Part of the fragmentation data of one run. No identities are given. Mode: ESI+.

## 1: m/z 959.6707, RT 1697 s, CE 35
<peak_mz>753.2310 917.7257 921.1281</peak_mz>
<intensity>1.00 0.10 0.49</intensity>

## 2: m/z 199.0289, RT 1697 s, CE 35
<peak_mz>68.8923 72.9946 82.8850 94.0780 97.9152 106.9312 110.9169 122.0600 129.0717 134.8931 140.0950 157.9914 166.9268 171.0318 181.1457 182.1091</peak_mz>
<intensity>0.09 0.25 0.25 0.12 0.14 0.17 0.44 0.05 0.17 0.07 0.15 0.56 0.11 0.47 1.00 0.06</intensity>

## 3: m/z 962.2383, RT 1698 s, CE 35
<peak_mz>362.2792 899.5672 931.0867 953.8163</peak_mz>
<intensity>0.05 0.14 0.43 1.00</intensity>

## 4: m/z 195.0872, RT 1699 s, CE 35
<peak_mz>88.9821 132.9117 138.0825 149.0558 153.8254 177.0048</peak_mz>
<intensity>0.06 0.19 1.00 0.04 0.04 0.13</intensity>

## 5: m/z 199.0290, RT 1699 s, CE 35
<peak_mz>82.8995 84.8916 92.8883 94.0932 95.0508 96.0195 96.8781 100.0211 107.0555 107.9576 109.0965 111.1038 114.1085 115.1543 120.9499 128.1036 137.9788 157.8870 163.1283 177.9448 179.2256 180.8011</peak_mz>
<intensity>0.19 0.30 0.20 0.07 0.20 0.06 0.38 0.10 0.27 0.11 0.22 0.09 0.16 0.07 0.25 0.06 0.09 1.00 0.22 0.08 0.06 0.53</intensity>

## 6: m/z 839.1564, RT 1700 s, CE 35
<peak_mz>282.1772 662.9698 778.6327 799.6855 803.8091 812.8345 821.6280</peak_mz>
<intensity>0.58 0.44 0.45 1.00 0.12 0.24 0.37</intensity>

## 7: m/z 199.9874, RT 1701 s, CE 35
<peak_mz>158.8806</peak_mz>
<intensity>1.00</intensity>

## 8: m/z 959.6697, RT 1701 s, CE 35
<peak_mz>509.4666 511.4276 848.5089 858.2068</peak_mz>
<intensity>0.79 0.31 0.23 1.00</intensity>

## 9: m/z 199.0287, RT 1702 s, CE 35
<peak_mz>78.9753 83.9576 90.9585 92.9667 96.9708 106.8721 111.0090 114.0921 120.9986 122.1317 125.1289 126.0659 127.9452 142.0499 152.8958 157.8968 163.0812 180.8860</peak_mz>
<intensity>0.07 0.10 0.11 0.08 0.13 0.18 0.33 0.06 0.29 0.12 0.13 0.11 0.21 0.23 0.20 1.00 0.38 0.14</intensity>

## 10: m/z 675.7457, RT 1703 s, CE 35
<peak_mz>475.2811 490.8878 595.1893 613.1785 638.0923 658.5322</peak_mz>
<intensity>0.57 0.26 1.00 0.39 0.49 0.45</intensity>

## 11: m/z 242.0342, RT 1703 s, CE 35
<peak_mz>109.0516 143.0054 200.8930 209.1758 221.0423 224.2540 225.1977</peak_mz>
<intensity>0.11 0.05 1.00 0.05 0.08 0.18 0.05</intensity>

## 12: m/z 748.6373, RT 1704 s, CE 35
<peak_mz>633.0195 703.2651 728.8524 730.2089 742.5684</peak_mz>
<intensity>0.09 0.31 1.00 0.07 0.29</intensity>

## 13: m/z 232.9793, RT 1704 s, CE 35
<peak_mz>191.8600 215.1739 217.9582</peak_mz>
<intensity>1.00 0.06 0.08</intensity>

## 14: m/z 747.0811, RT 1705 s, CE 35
<peak_mz>301.5185 719.7634</peak_mz>
<intensity>0.38 1.00</intensity>

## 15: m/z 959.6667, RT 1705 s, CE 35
<peak_mz>932.2083 951.0117</peak_mz>
<intensity>0.26 1.00</intensity>

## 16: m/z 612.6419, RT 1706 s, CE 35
<peak_mz>268.7710 357.0515 370.9454 449.9529 465.7488 483.0508 528.8175 551.7949 567.2025 571.0002 577.1110 587.4937 593.9969 598.0267 600.8880</peak_mz>
<intensity>0.50 0.15 0.30 0.14 0.40 0.09 0.19 0.28 0.11 0.15 0.30 1.00 0.33 0.77 0.60</intensity>

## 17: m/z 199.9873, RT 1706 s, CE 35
<peak_mz>158.8336 182.0643</peak_mz>
<intensity>1.00 0.08</intensity>

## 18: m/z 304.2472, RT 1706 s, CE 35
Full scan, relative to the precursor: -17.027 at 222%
<peak_mz>171.9528 177.1512 258.9444 262.1380 262.9824 263.9841 280.7761 286.8438</peak_mz>
<intensity>0.05 0.14 0.22 0.06 0.59 0.15 0.10 1.00</intensity>

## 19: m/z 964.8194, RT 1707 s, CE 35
<peak_mz>543.8701 591.1810 905.4986 941.0231</peak_mz>
<intensity>0.17 0.21 0.42 1.00</intensity>

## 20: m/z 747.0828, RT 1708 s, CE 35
<peak_mz>728.3107</peak_mz>
<intensity>1.00</intensity>

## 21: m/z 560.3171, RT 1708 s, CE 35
<peak_mz>529.9402 542.1710</peak_mz>
<intensity>0.16 1.00</intensity>

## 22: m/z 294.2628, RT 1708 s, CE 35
<peak_mz>249.1490</peak_mz>
<intensity>1.00</intensity>

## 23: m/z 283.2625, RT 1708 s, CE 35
<peak_mz>124.9697 135.0882 150.9865 165.0605 176.9432 213.2290 227.1339 241.2096 241.9850 247.2638 254.9736 265.0526</peak_mz>
<intensity>0.05 0.04 0.05 0.05 0.04 0.12 0.06 0.41 0.14 0.29 0.05 1.00</intensity>

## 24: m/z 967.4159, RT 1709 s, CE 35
<peak_mz>930.5278</peak_mz>
<intensity>1.00</intensity>

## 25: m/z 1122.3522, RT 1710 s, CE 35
<peak_mz>890.1637 989.9327 1075.6511 1086.8157 1106.8652</peak_mz>
<intensity>0.66 1.00 0.15 0.89 0.69</intensity>

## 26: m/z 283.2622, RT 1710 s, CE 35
<peak_mz>134.9286 182.8940 193.1107 213.1848 237.0775 241.2560 242.1194 247.1913 251.1638 265.3067</peak_mz>
<intensity>0.17 0.07 0.07 0.04 0.12 0.23 0.05 0.31 0.08 1.00</intensity>

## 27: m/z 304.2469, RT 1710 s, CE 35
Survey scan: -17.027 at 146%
<peak_mz>199.0589 234.2115 245.9960 258.2270 258.8521 261.0664 262.9508 263.9037 280.8448 286.2686 286.9924</peak_mz>
<intensity>0.04 0.08 0.11 0.12 0.28 0.06 0.73 0.25 0.13 0.70 1.00</intensity>

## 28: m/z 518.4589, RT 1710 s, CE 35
<peak_mz>464.8073 473.2996 475.4448 476.9679 485.1855 500.2543</peak_mz>
<intensity>0.18 0.05 0.05 1.00 0.16 0.30</intensity>

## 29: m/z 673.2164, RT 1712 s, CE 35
<peak_mz>231.5567 377.4325 607.3681</peak_mz>
<intensity>0.37 0.31 1.00</intensity>

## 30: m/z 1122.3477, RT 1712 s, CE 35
<peak_mz>766.8102 779.2780 790.0525 791.2816 878.3842 879.3754 890.0787 990.1864 991.0972</peak_mz>
<intensity>0.05 0.07 0.15 0.08 0.15 0.12 0.10 1.00 0.17</intensity>

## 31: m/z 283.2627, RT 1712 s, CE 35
<peak_mz>147.1413 177.0740 195.1581 213.2654 225.0793 241.0511 241.9194 247.2022 260.8867 265.1632 266.1033</peak_mz>
<intensity>0.06 0.13 0.04 0.19 0.04 0.08 0.11 0.11 0.10 1.00 0.05</intensity>

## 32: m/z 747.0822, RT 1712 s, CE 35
<peak_mz>701.1259 705.4890</peak_mz>
<intensity>0.09 1.00</intensity>

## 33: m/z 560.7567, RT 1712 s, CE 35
<peak_mz>332.0581 401.8840 514.7125 519.8608 542.1319</peak_mz>
<intensity>0.09 0.09 0.33 0.21 1.00</intensity>

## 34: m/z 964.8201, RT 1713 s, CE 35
<peak_mz>329.0690 519.2161 646.3690 810.5881 883.6954 885.0529</peak_mz>
<intensity>0.27 0.07 0.17 0.19 1.00 0.35</intensity>

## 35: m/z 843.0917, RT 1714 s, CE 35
<peak_mz>285.0226 321.7187 597.5449 770.1025 772.7250 785.3718 802.4810 819.9427 832.7769</peak_mz>
<intensity>0.05 0.08 0.07 0.08 0.08 0.17 1.00 0.38 0.64</intensity>

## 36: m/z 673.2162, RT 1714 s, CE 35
<peak_mz>499.0856 562.7260 566.9423 598.7198 601.2068 628.6464 649.9720</peak_mz>
<intensity>0.65 0.66 0.62 0.37 0.94 0.74 1.00</intensity>

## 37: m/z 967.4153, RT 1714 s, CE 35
<peak_mz>465.8213 903.1779 949.3808</peak_mz>
<intensity>0.31 0.88 1.00</intensity>

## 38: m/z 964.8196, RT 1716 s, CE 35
<peak_mz>394.9062 517.0225 922.9799</peak_mz>
<intensity>1.00 0.23 0.89</intensity>

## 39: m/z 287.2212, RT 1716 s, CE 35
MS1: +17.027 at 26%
<peak_mz>182.9193 259.3473 270.2513</peak_mz>
<intensity>0.13 0.94 1.00</intensity>

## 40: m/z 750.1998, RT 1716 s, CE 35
<peak_mz>659.5295 676.3768 686.5089 731.9099 740.8708</peak_mz>
<intensity>0.47 0.72 0.32 1.00 0.96</intensity>

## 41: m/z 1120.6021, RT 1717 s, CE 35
<peak_mz>870.0582 890.2122 989.8528</peak_mz>
<intensity>0.21 1.00 0.19</intensity>

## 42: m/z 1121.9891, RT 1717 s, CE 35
<peak_mz>653.0488 766.3846 767.1187 778.2634 779.2800 790.0483 838.3579 878.1178 890.1516 890.9678 990.1216 990.9319</peak_mz>
<intensity>0.07 0.05 0.05 0.15 0.06 0.13 0.10 0.23 0.50 0.17 1.00 0.10</intensity>

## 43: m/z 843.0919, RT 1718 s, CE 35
<peak_mz>685.1037 717.3565 772.1126 796.4547 799.4957 818.5333</peak_mz>
<intensity>0.20 0.18 0.88 0.50 1.00 0.38</intensity>

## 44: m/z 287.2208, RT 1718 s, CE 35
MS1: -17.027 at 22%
<peak_mz>149.0660 174.9361 177.1839 186.9348 191.2113 199.0064 210.9830 227.2809 241.0475 244.2097 246.0321 251.0637 259.1177 269.0316 277.8653</peak_mz>
<intensity>0.08 0.05 0.13 0.08 0.10 0.26 0.04 0.16 0.12 0.14 0.26 0.07 0.25 1.00 0.18</intensity>

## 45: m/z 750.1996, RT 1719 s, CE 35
<peak_mz>489.5362 704.5589 731.7431 734.9508</peak_mz>
<intensity>0.71 0.65 1.00 0.47</intensity>

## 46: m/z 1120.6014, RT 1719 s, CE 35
<peak_mz>358.2856 575.1998 990.2449 1099.7621</peak_mz>
<intensity>0.19 0.14 1.00 0.15</intensity>

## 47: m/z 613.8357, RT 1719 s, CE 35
<peak_mz>421.4826 520.4691 529.8165 540.2256 540.9632 552.5561 568.1108 573.1476 576.5832 583.4446 586.7236 590.9088 595.3593</peak_mz>
<intensity>0.52 0.30 0.23 0.13 1.00 0.07 0.24 0.08 0.69 0.58 0.56 0.13 0.23</intensity>

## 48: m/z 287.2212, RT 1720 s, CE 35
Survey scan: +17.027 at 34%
<peak_mz>99.0260 119.0778 149.0307 162.9055 174.8736 189.0875 191.0008 199.0160 218.9768 222.8830 224.9156 229.1675 240.9507 245.1713 246.2539 259.2277 269.0923 269.7565 271.2152</peak_mz>
<intensity>0.06 0.19 0.07 0.12 0.52 0.11 0.05 0.08 0.15 0.10 0.89 0.27 0.13 0.10 0.08 0.40 1.00 0.36 0.06</intensity>

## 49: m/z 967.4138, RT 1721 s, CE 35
<peak_mz>928.8013 954.1855 955.3332</peak_mz>
<intensity>1.00 0.93 0.20</intensity>

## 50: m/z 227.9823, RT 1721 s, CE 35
<peak_mz>185.0764 186.9126 210.1054</peak_mz>
<intensity>0.04 1.00 0.11</intensity>

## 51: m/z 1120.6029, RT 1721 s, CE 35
<peak_mz>676.4308 778.4052 779.0150 916.0741 970.1062 989.9803 1090.7555</peak_mz>
<intensity>0.20 0.27 1.00 0.49 0.43 0.22 0.19</intensity>

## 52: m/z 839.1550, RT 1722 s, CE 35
<peak_mz>703.1282 758.7013 766.8178 774.3643 796.1068 803.9186 815.8641 821.7316</peak_mz>
<intensity>0.18 1.00 0.30 0.34 0.25 0.65 0.28 0.27</intensity>

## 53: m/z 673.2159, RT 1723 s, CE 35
<peak_mz>541.0719 591.1375 627.3467 634.9223 636.5914 654.8069</peak_mz>
<intensity>0.32 0.36 0.20 0.19 0.55 1.00</intensity>

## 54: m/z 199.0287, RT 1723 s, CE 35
<peak_mz>71.9770 74.0055 86.0527 92.8724 96.8871 107.0929 120.9917 122.0320 124.9790 126.1304 137.0111 170.9461</peak_mz>
<intensity>0.08 0.19 0.22 0.99 1.00 0.52 0.27 0.13 0.07 0.62 0.11 0.17</intensity>

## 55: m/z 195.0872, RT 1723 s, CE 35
<peak_mz>88.9365 133.0053 138.0306 151.0050 153.9792 177.1731</peak_mz>
<intensity>0.05 0.08 1.00 0.11 0.07 0.15</intensity>

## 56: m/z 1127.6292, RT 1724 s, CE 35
<peak_mz>920.0437 1090.1445 1106.1042</peak_mz>
<intensity>0.36 0.39 1.00</intensity>

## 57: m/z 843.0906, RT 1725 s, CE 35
<peak_mz>361.5549 703.5867 796.3230 815.8161</peak_mz>
<intensity>0.45 1.00 0.57 0.47</intensity>

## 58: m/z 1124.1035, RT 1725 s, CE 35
<peak_mz>355.2911 656.3849</peak_mz>
<intensity>0.44 1.00</intensity>

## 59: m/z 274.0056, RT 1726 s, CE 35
<peak_mz>134.8301 142.8945 148.1482 148.8710 157.0937 160.9108 164.1529 174.1137 175.0974 191.0548 200.0966 202.0706 203.0193 211.2556 218.2767 227.8720 229.1048 233.2037 246.7818 255.1044 255.9125</peak_mz>
<intensity>0.25 0.20 0.11 0.29 0.05 1.00 0.17 0.11 0.25 0.41 0.28 0.08 0.73 0.05 0.12 0.06 0.14 0.37 0.13 0.61 0.47</intensity>

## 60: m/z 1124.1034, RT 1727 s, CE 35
<peak_mz>568.0308 678.6391 778.4026 880.3104 951.2239 992.3257 1013.4448</peak_mz>
<intensity>1.00 0.60 0.99 0.96 0.22 0.37 0.14</intensity>

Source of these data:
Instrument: LTQ-FT (Thermo Fisher Scientific)
This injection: a blank or control run
Study: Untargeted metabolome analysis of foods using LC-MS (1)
